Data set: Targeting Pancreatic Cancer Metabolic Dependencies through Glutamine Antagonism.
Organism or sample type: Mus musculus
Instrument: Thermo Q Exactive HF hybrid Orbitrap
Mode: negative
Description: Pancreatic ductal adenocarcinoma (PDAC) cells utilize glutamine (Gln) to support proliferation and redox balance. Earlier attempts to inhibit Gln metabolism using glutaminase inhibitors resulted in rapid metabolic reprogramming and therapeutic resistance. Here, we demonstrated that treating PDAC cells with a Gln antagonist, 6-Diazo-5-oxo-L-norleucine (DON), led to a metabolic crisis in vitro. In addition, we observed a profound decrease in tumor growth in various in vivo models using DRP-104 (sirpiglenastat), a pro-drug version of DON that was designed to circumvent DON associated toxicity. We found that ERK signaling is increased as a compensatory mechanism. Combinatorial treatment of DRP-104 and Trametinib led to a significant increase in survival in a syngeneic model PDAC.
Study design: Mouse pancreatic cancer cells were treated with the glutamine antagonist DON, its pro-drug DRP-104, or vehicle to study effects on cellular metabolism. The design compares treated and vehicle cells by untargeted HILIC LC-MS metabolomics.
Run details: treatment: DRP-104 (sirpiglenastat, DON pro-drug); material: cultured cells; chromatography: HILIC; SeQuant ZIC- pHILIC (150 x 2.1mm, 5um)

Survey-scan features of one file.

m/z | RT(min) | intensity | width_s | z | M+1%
247.030 | 8.86 | 5.0e4 | 18 | - | -
126.038 | 8.86 | 4.3e4 | 16 | - | -
293.044 | 8.86 | 3.9e4 | 26 | - | -
426.117 | 8.86 | 3.5e4 | 19 | - | -
313.003 | 8.86 | 3.1e4 | 26 | - | -
784.147 | 8.89 | 6.1e4 | 17 | 1 | 24
121.945 | 8.89 | 5.4e4 | 7 | - | -
296.163 | 8.89 | 5.0e4 | 14 | - | -
78.041 | 8.89 | 4.5e4 | 5 | - | -
78.018 | 8.89 | 4.4e4 | 7 | - | -
78.030 | 8.89 | 4.2e4 | 5 | - | -
84.008 | 8.91 | 1.2e5 | 22 | - | -
404.105 | 8.91 | 1.2e5 | 23 | - | -
121.922 | 8.91 | 6.8e4 | 17 | - | -
296.167 | 8.91 | 6.7e4 | 14 | - | -
489.143 | 8.91 | 5.7e4 | 15 | 1 | 21
157.050 | 8.91 | 3.8e4 | 32 | - | -
487.685 | 8.91 | 3.6e4 | 30 | - | -
279.098 | 8.91 | 3.6e4 | 20 | - | -
391.570 | 8.91 | 3.3e4 | 16 | - | -
471.208 | 8.91 | 3.2e4 | 20 | - | -
295.983 | 8.91 | 3.1e4 | 18 | - | -
128.035 | 8.93 | 1.2e5 | 24 | - | -
97.039 | 8.93 | 1.2e5 | 17 | - | -
475.147 | 8.93 | 5.5e4 | 13 | - | -
78.019 | 8.93 | 5.4e4 | 13 | - | -
121.900 | 8.93 | 5.4e4 | 16 | - | -
122.108 | 8.93 | 4.9e4 | 21 | - | -
78.042 | 8.93 | 4.9e4 | 15 | - | -
91.037 | 8.93 | 4.2e4 | 27 | - | -
444.164 | 8.93 | 2.7e4 | 17 | - | -
233.140 | 8.95 | 1.3e5 | 10 | 1 | 9
116.093 | 8.95 | 1.2e5 | 9 | - | -
129.012 | 8.95 | 8.7e4 | 42 | - | -
373.091 | 8.95 | 8.7e4 | 26 | - | -
121.923 | 8.95 | 6.7e4 | 10 | - | -
121.946 | 8.95 | 5.7e4 | 5 | - | -
187.097 | 8.95 | 4.1e4 | 15 | - | -
144.042 | 8.95 | 3.2e4 | 15 | - | -
384.076 | 8.95 | 3.1e4 | 20 | - | -
